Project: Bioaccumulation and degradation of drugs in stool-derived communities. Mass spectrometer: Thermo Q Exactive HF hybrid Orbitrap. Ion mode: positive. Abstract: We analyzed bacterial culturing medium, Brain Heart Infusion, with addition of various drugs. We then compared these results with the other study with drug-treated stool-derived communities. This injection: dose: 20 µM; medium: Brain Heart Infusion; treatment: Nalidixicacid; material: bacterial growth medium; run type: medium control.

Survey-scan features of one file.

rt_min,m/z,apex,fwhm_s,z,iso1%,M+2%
2.28,192.0957,9.0e5,2,-,-,-
2.28,96.3117,8.8e5,2,-,-,-
2.28,515.1935,8.8e5,3,-,-,-
2.28,170.0600,8.3e5,1,-,-,-
2.28,370.1738,7.7e5,2,-,-,-
2.29,77.0394,1.7e6,2,-,-,-
2.29,121.0780,1.6e6,2,-,-,-
2.29,166.6873,1.6e6,2,-,-,-
2.29,165.4884,1.6e6,2,-,-,-
2.29,315.9305,1.5e6,2,-,-,-
2.29,207.1129,1.4e6,2,-,-,-
2.29,114.8930,1.3e6,3,-,-,-
2.29,190.0861,1.2e6,2,-,-,-
2.29,93.0702,1.0e6,2,-,-,-
2.29,121.0650,8.4e5,1,-,-,-
2.29,712.4139,7.3e5,3,-,-,-
2.29,104.0627,6.1e5,2,-,-,-
2.30,457.1962,3.6e6,2,-,-,-
2.30,112.8959,3.6e6,3,-,-,-
2.30,484.0439,3.0e6,2,-,-,-
2.30,315.1816,1.8e6,2,-,-,-
2.30,353.1374,1.2e6,2,-,-,-
2.30,545.1175,1.2e6,2,-,-,-
2.30,317.9282,7.9e5,2,-,-,-
2.30,607.1691,7.8e5,2,-,-,-
2.30,341.1673,4.7e5,2,-,-,-
2.30,409.9205,4.1e6,2,-,-,-
2.30,282.0486,2.9e6,3,-,-,-
2.30,528.9944,2.2e6,1,-,-,-
2.30,124.9227,1.9e6,3,-,-,-
2.30,404.1348,1.6e6,3,-,-,-
2.30,244.0928,1.5e6,3,-,-,-
2.30,331.1167,1.2e6,2,-,-,-
2.30,146.1652,1.2e6,5,-,-,-
2.30,254.0859,1.1e6,2,-,-,-
2.30,112.0506,1.0e6,2,-,-,-
2.30,294.1152,8.8e5,2,-,-,-
2.30,79.9901,8.8e5,4,-,-,-
2.31,131.1180,4.6e6,2,-,-,-
2.31,206.8859,2.9e6,2,-,-,-
2.31,411.0486,2.6e6,1,-,-,-
2.31,433.2447,2.1e6,3,-,-,-
2.31,100.0760,1.9e6,2,-,-,-
2.31,114.0915,1.5e6,3,-,-,-
2.31,437.2160,1.5e6,4,-,-,-
2.31,302.1500,1.3e6,2,-,-,-
2.31,471.2006,1.1e6,3,-,-,-
2.31,602.3657,9.0e5,3,-,-,-
2.32,252.0456,2.2e6,3,-,-,-
2.32,293.9731,1.9e6,2,-,-,-
2.32,427.2189,1.6e6,3,-,-,-
2.32,292.8454,1.4e6,2,-,-,-
2.32,201.0888,1.2e6,3,-,-,-
2.32,117.1024,1.0e6,2,-,-,-
2.32,592.2930,6.4e5,5,-,-,-
2.32,294.2275,5.3e5,4,-,-,-
2.32,202.1227,5.2e5,4,-,-,-
2.32,375.9366,4.8e6,2,-,-,-
2.32,377.0644,4.2e6,2,-,-,-
2.32,399.2600,1.9e6,5,1,24,-
2.32,87.0939,1.6e6,2,-,-,-
2.32,377.9346,1.5e6,2,-,-,-
2.32,459.8981,1.4e6,2,-,-,-
2.32,465.1749,1.4e6,2,-,-,-
2.32,301.0948,1.3e6,3,-,-,-
2.32,345.1841,1.3e6,2,-,-,-
2.32,544.9866,1.3e6,2,-,-,-
2.32,461.0257,1.2e6,2,-,-,-
2.32,280.8184,9.2e5,2,-,-,-
2.32,403.1488,7.8e5,2,-,-,-
2.32,488.0965,6.9e5,2,-,-,-
2.32,339.0508,5.6e5,2,-,-,-
2.32,75.0322,4.9e5,4,-,-,-
2.33,265.1117,3.9e6,3,-,-,-
2.33,173.1285,2.8e6,2,-,-,-
2.33,132.5283,2.5e6,2,-,-,-
2.33,131.6771,2.4e6,2,-,-,-
2.33,524.3079,1.7e6,4,-,-,-
2.33,558.3130,9.0e5,3,-,-,-
2.33,379.0625,8.6e5,2,-,-,-
2.33,213.1598,4.3e5,3,-,-,-
2.33,242.1611,2.4e6,2,-,-,-
2.33,195.1604,1.6e6,2,-,-,-
2.33,469.1881,1.0e6,3,-,-,-
2.33,586.2631,5.2e5,3,-,-,-
2.34,305.0666,1.5e6,3,-,-,-
2.34,431.2321,1.5e6,3,-,-,-
2.34,333.1211,5.8e5,3,-,-,-
2.35,295.1654,2.9e6,3,-,-,-
2.35,618.2593,1.9e6,2,-,-,-
2.35,300.0416,1.6e6,2,-,-,-
2.35,227.1391,1.5e6,2,-,-,-
2.35,548.3073,1.1e6,3,-,-,-
2.35,359.2291,8.5e5,4,-,-,-
2.35,391.2079,7.6e5,3,-,-,-
2.35,88.1125,7.2e5,2,-,-,-
2.35,334.1792,6.9e5,2,-,-,-
2.35,171.1129,6.5e5,2,-,-,-
2.35,569.7699,6.3e5,2,-,-,-
2.35,463.2551,5.4e5,3,-,-,-
2.35,669.3936,5.1e5,2,-,-,-
2.35,182.9851,4.9e5,3,-,-,-
2.35,679.4075,4.2e5,2,-,-,-
2.36,203.2231,4.2e6,3,-,-,-
2.36,330.1660,3.8e6,4,-,-,-
2.36,196.0969,2.4e6,2,-,-,-
2.36,550.7927,2.0e6,2,2,49,-
2.36,360.1918,1.7e6,3,-,-,-
2.36,332.2180,1.5e6,4,-,-,-
2.36,230.1520,1.2e6,3,-,-,-
2.36,562.2899,1.1e6,2,-,-,-
2.36,235.1190,4.5e5,3,-,-,-
2.36,132.0728,3.7e6,2,-,-,-
2.36,588.3507,1.9e6,2,1,33,-
2.36,368.1220,1.7e6,3,-,-,-
2.36,711.3605,1.7e6,2,2,72,-
2.36,631.3459,1.3e6,2,-,-,-
2.36,239.1139,1.3e6,2,-,-,-
2.36,370.1742,8.4e5,2,-,-,-
2.36,626.3087,7.2e5,3,-,-,-
2.36,196.1806,6.6e5,2,-,-,-
2.36,765.4859,6.6e5,2,-,-,-
2.36,600.2462,5.8e5,2,-,-,-
2.36,104.1073,4.7e5,2,-,-,-
2.37,182.0812,3.6e6,2,-,-,-
2.37,360.1322,3.4e6,2,-,-,-
2.37,144.1019,3.1e6,2,-,-,-
2.37,212.1394,2.3e6,2,-,-,-
2.37,461.2609,1.8e6,3,-,-,-
2.37,356.1583,1.7e6,2,-,-,-
2.37,270.1562,1.7e6,2,-,-,-
2.37,160.0969,1.7e6,2,-,-,-
2.37,479.2980,1.4e6,2,-,-,-
2.37,876.4007,9.4e5,2,-,-,-
2.37,366.2022,9.1e5,3,-,-,-
2.37,547.2979,9.0e5,4,-,-,-
2.37,286.1398,7.8e5,3,-,-,-
2.37,80.0499,7.8e5,2,-,-,-
2.37,689.4340,6.9e5,2,-,-,-
2.37,213.1234,6.2e5,2,-,-,-
2.38,132.0751,4.7e6,2,-,-,-
2.38,209.1285,3.1e6,2,-,-,-
2.38,318.2025,2.1e6,2,-,-,-
2.38,839.4484,2.0e6,1,-,-,-
2.38,102.0916,1.1e6,2,-,-,-
2.38,227.1522,1.0e6,2,-,-,-
2.38,379.2073,8.3e5,2,-,-,-
2.38,313.1276,4.1e6,2,-,-,-
2.38,275.1715,3.3e6,2,-,-,-
2.38,553.2984,3.2e6,2,-,-,-
2.38,320.1637,2.9e6,2,-,-,-
2.38,346.2339,2.7e6,3,-,-,-
2.38,617.3290,1.8e6,2,-,-,-
2.38,591.2540,1.5e6,2,-,-,-
2.38,102.0552,6.8e5,2,-,-,-
2.39,329.1819,3.9e6,2,-,-,-
2.39,104.0709,1.7e6,5,-,-,-
2.39,859.3958,1.4e6,2,-,-,-
2.40,249.1270,3.8e6,3,-,-,-
2.40,257.1475,2.6e6,2,-,-,-
2.40,118.4495,1.4e6,2,-,-,-
2.40,443.2863,3.6e6,2,-,-,-
2.40,462.3034,3.1e6,2,-,-,-
2.40,236.1624,2.1e6,2,-,-,-
2.40,821.4385,2.0e6,3,-,-,-
2.40,198.1237,1.1e6,2,-,-,-
2.41,326.2074,3.2e6,4,-,-,-
2.41,140.0682,2.3e6,3,-,-,-
2.42,292.1657,4.3e6,3,-,-,-
2.42,70.0656,2.6e6,2,-,-,-
2.42,97.0764,1.9e6,2,-,-,-
2.42,614.3058,1.7e6,4,-,-,-
2.42,405.2705,1.3e6,2,-,-,-
2.42,326.1476,4.1e6,2,-,-,-
2.42,62.0606,3.9e6,2,-,-,-
2.42,600.2464,2.8e6,2,-,-,-
2.42,673.2965,2.6e6,2,-,-,-
2.42,300.1918,2.5e6,2,-,-,-
2.42,181.0972,2.1e6,2,-,-,-
2.43,208.1810,4.3e6,2,-,-,-
2.43,805.3910,2.5e6,2,-,-,-
2.43,876.4011,1.4e6,2,-,-,-
2.43,243.1089,1.4e6,3,-,-,-
2.43,392.2294,1.2e6,1,-,-,-
2.43,284.1971,1.2e6,2,-,-,-
2.43,64.0381,1.0e6,2,-,-,-
2.44,747.3389,2.6e6,2,-,-,-
2.44,224.1393,1.8e6,2,-,-,-
2.44,518.2650,1.7e6,2,-,-,-
2.44,61.0113,1.4e6,2,-,-,-
2.44,320.1618,1.3e6,2,-,-,-
2.44,366.2025,1.1e6,2,-,-,-
2.44,389.2396,9.0e5,3,-,-,-
2.44,145.0972,9.0e5,2,-,-,-
2.44,148.0427,7.3e5,3,-,-,-
2.44,149.5447,7.0e5,2,-,-,-
2.44,486.2926,6.8e5,3,-,-,-
2.44,231.1705,6.5e5,5,-,-,-
2.44,166.0534,6.3e5,2,-,-,-
2.44,200.1645,5.9e5,5,-,-,-
2.44,213.1234,4.8e6,3,-,-,-
2.44,151.0579,3.1e6,2,-,-,-
2.44,276.1345,2.6e6,2,-,-,-
2.44,553.3345,2.0e6,4,-,-,-
2.44,242.1136,1.7e6,2,-,-,-
2.44,146.0812,1.6e6,2,-,-,-
2.44,141.0820,1.5e6,2,-,-,-
2.44,87.0267,1.4e6,2,-,-,-
2.44,254.1613,1.4e6,2,-,-,-
2.44,450.2448,1.3e6,2,-,-,-
2.44,100.0760,1.3e6,2,-,-,-
2.44,314.2076,1.0e6,2,-,-,-
2.44,357.1770,1.0e6,4,-,-,-
2.44,157.1022,8.9e5,2,-,-,-
2.44,401.2873,8.8e5,2,-,-,-
2.44,473.2977,7.9e5,2,-,-,-
2.44,150.5748,7.2e5,2,-,-,-
2.44,151.0555,7.0e5,2,-,-,-
2.44,303.1554,5.6e5,2,-,-,-
2.44,134.0312,5.5e5,2,-,-,-
2.44,205.0973,4.4e5,3,-,-,-
2.44,403.2557,4.2e5,3,-,-,-
2.44,675.4188,3.9e5,2,-,-,-
2.44,171.1128,3.6e5,2,-,-,-
2.45,195.1606,2.9e6,2,-,-,-
2.45,221.0921,2.0e6,2,-,-,-
2.45,417.2133,1.9e6,3,1,25,-
2.45,796.3643,1.5e6,3,1,54,-
2.45,306.1470,1.2e6,2,-,-,-
2.45,126.1027,1.0e6,2,-,-,-
2.45,241.1549,7.7e5,2,-,-,-
2.45,382.2449,6.8e5,2,-,-,-
2.45,456.2822,6.1e5,3,-,-,-
2.45,444.2817,5.6e5,2,-,-,-
2.45,368.2295,3.4e5,3,-,-,-
2.45,435.2246,3.3e5,2,-,-,-
2.46,267.1340,4.8e6,2,1,16,-
2.46,157.0972,1.4e6,2,-,-,-
2.46,201.1235,6.8e5,3,-,-,-
2.46,359.2289,6.7e5,3,-,-,-
2.46,329.1280,5.2e5,2,-,-,-
2.46,300.2026,4.4e5,2,-,-,-
2.46,375.2126,4.0e5,2,-,-,-
2.46,103.0545,3.5e5,3,-,-,-
2.46,72.4882,2.3e6,3,-,-,-
2.46,274.1761,1.4e6,3,-,-,-
2.46,357.2130,1.3e6,3,-,-,-
2.46,652.9042,1.3e6,2,-,-,-
2.46,72.4895,1.2e6,3,-,-,-
2.46,155.0815,1.1e6,3,-,-,-
2.46,163.0979,9.6e5,3,-,-,-
2.46,326.7052,9.4e5,2,-,-,-
2.46,163.1023,6.7e5,2,-,-,-
2.46,72.5997,6.6e5,2,-,-,-
2.46,377.1919,5.8e5,3,-,-,-
2.46,185.0921,5.4e5,3,-,-,-
2.46,254.1137,5.2e5,2,-,-,-
2.46,295.1766,5.2e5,2,-,-,-
2.46,229.1186,4.9e5,4,-,-,-
2.46,84.2664,4.3e5,2,-,-,-
2.46,72.6010,4.0e5,2,-,-,-
2.46,350.1732,3.8e5,3,-,-,-
2.46,167.0817,3.5e5,3,-,-,-
2.46,229.0934,3.4e5,2,-,-,-
2.46,288.6788,3.3e5,2,-,-,-
2.47,378.2025,3.9e6,4,1,17,-
2.47,286.1761,3.2e6,3,1,19,-
2.47,472.2766,2.0e6,2,1,25,-
2.47,86.0605,2.0e6,2,-,-,-
2.47,270.1561,1.7e6,3,-,-,-
2.47,330.2025,1.7e6,3,1,16,-
2.47,449.2394,1.5e6,2,-,-,-
2.47,470.2976,1.3e6,4,1,17,-
2.47,289.1396,1.0e6,2,-,-,-
2.47,698.4087,1.0e6,4,1,32,-
2.47,84.0812,1.0e6,4,-,-,-
2.47,429.2708,1.0e6,4,-,-,-
2.47,103.0869,9.8e5,2,-,-,-
2.47,365.1919,7.7e5,3,-,-,-
2.47,263.1716,7.4e5,2,-,-,-
2.47,415.2552,6.2e5,4,-,-,-
2.47,198.1237,5.1e5,2,-,-,-
2.47,130.0500,5.0e5,2,-,-,-
2.47,540.3092,4.4e5,3,-,-,-
2.47,797.4840,4.4e5,2,-,-,-
2.47,176.0918,4.2e5,2,-,-,-
2.47,525.3048,4.1e5,3,-,-,-
2.47,182.9851,3.4e5,2,-,-,-
2.47,289.1176,3.4e5,3,-,-,-
2.47,723.4398,3.3e5,2,-,-,-
2.48,411.2603,3.8e6,3,1,23,-
2.48,181.0971,2.6e6,2,-,-,-
2.48,130.0864,2.4e6,2,1,6,12
2.48,546.2924,1.5e6,3,1,36,-
2.48,245.1498,1.3e6,2,-,-,-
2.48,187.1078,1.3e6,2,-,-,-
2.48,367.1500,1.3e6,2,-,-,-
2.48,373.2447,1.0e6,4,-,-,-
2.48,218.1023,7.1e5,3,-,-,-
2.48,158.0813,6.6e5,2,-,-,-
2.48,226.0823,4.7e5,2,-,-,-
2.48,147.0895,4.5e5,2,-,-,-
2.48,294.1547,4.3e5,2,-,-,-
2.48,238.1073,4.1e5,2,-,-,-
2.48,385.2082,3.7e5,2,-,-,-
2.48,484.2401,3.5e5,2,-,-,-
2.48,118.5973,3.3e5,3,-,-,-
2.48,316.1504,3.3e5,3,-,-,-
2.49,659.3400,3.4e6,2,1,38,10
2.49,686.3987,3.3e6,2,1,40,9
2.49,245.1608,2.1e6,2,-,-,-
2.49,245.1244,1.6e6,2,-,-,-
2.49,780.3904,1.5e6,3,1,36,-
2.49,262.1187,1.2e6,2,-,-,-
2.49,122.0635,1.1e6,2,-,-,-
2.49,310.1740,1.1e6,2,-,-,-
2.49,141.0659,9.4e5,2,-,-,-
2.49,354.2001,8.5e5,3,-,-,-
2.49,568.2742,8.4e5,1,-,-,-
2.49,400.1843,8.2e5,1,-,-,-
2.49,224.1757,8.1e5,2,-,-,-
2.49,620.2735,7.2e5,2,-,-,-
2.49,156.0768,7.1e5,2,-,-,-
2.49,105.0371,6.1e5,3,-,-,-
2.49,446.2612,4.7e5,3,-,-,-
2.49,125.0711,4.6e5,4,-,-,-
2.49,380.1929,3.8e5,2,-,-,-
2.49,225.1210,3.5e6,2,1,8,-
2.49,551.2999,1.8e6,2,2,62,-
2.49,708.3809,1.8e6,2,1,34,-
2.49,681.3220,1.6e6,4,1,42,-
2.49,328.1392,1.4e6,3,-,-,-
2.49,222.1213,1.1e6,2,-,-,-
2.49,183.1129,1.1e6,2,-,-,-
2.49,89.0713,9.8e5,2,-,-,-
2.49,562.2907,8.8e5,2,2,55,-
2.49,134.1127,7.2e5,2,-,-,-
2.49,555.2451,6.7e5,6,1,29,-
2.49,588.3029,4.3e5,2,-,-,-
2.49,137.0686,3.6e5,4,-,-,-
2.49,126.0551,3.5e5,4,-,-,-
2.50,247.1031,1.9e6,4,-,-,-
2.50,243.1340,1.9e6,3,-,-,-
2.50,525.2670,1.5e6,3,1,28,-
2.50,573.2819,1.4e6,2,2,66,-
2.50,181.0584,8.1e5,2,-,-,-
2.50,245.0897,7.6e5,2,-,-,-
2.50,259.1030,7.5e5,3,-,-,-
2.50,641.2694,6.7e5,3,2,74,-
2.50,165.0135,5.3e5,5,-,-,-
2.50,194.0224,4.9e5,2,-,-,-
2.50,146.1652,4.1e5,2,-,-,-
2.51,124.0871,1.4e6,5,-,-,-
2.51,607.2755,1.2e6,2,2,70,-
2.51,315.0904,1.1e6,4,-,-,-
2.51,201.0870,8.2e5,2,-,-,-
2.51,350.1212,8.0e5,3,-,-,-
2.51,267.0718,6.5e5,2,-,-,-
2.51,675.2632,4.6e5,2,2,101,-
2.51,327.0902,4.1e5,3,-,-,-
2.51,245.0510,3.1e6,2,-,-,-
2.51,313.0382,2.0e6,2,-,-,-
2.51,634.8762,1.7e6,3,-,-,-
2.51,381.0259,1.6e6,2,-,-,-
2.51,547.2488,1.4e6,3,1,25,-
2.51,165.0547,9.6e5,2,-,-,-
2.51,136.0757,9.6e5,3,-,-,-
2.51,770.8512,7.2e5,3,-,-,-
2.51,383.0778,6.1e5,3,-,-,-
2.51,838.8387,5.8e5,3,-,-,-
2.51,449.0132,5.8e5,2,-,-,-
2.51,569.2305,5.6e5,2,-,-,-
2.51,105.0426,5.3e5,4,-,-,-
2.51,335.0592,5.2e5,2,-,-,-
2.51,798.3501,4.8e5,2,-,-,-
2.51,709.2563,4.2e5,2,2,60,-
2.51,637.2182,3.4e5,2,-,-,-
2.51,738.4008,3.4e5,2,-,-,-
2.52,498.9013,4.6e6,3,1,9,-
2.52,434.0000,4.4e6,2,1,11,-
2.52,362.0200,3.7e6,2,1,12,-
2.52,501.9875,3.2e6,2,-,-,-
2.52,566.8888,2.6e6,3,1,9,-
2.52,294.0324,2.5e6,2,-,-,-
2.52,185.1148,2.0e6,4,1,12,-
2.52,569.9750,1.7e6,2,1,14,-
2.52,702.8638,1.2e6,2,-,-,-
2.52,637.9628,1.2e6,2,-,-,-
2.52,430.0075,9.3e5,2,-,-,-
2.52,437.0858,9.0e5,2,-,-,-
2.52,132.0033,8.7e5,3,-,-,-
2.52,573.0609,7.7e5,2,-,-,-
2.52,505.0735,7.1e5,2,-,-,-
2.52,705.9495,7.0e5,2,-,-,-
2.52,703.3040,6.0e5,4,1,32,-
2.52,215.1269,5.6e5,3,-,-,-
2.52,773.9374,5.6e5,2,-,-,-
2.52,497.9951,4.7e5,2,-,-,-
2.52,203.0768,4.7e5,2,-,-,-
2.52,236.1119,4.4e5,4,-,-,-
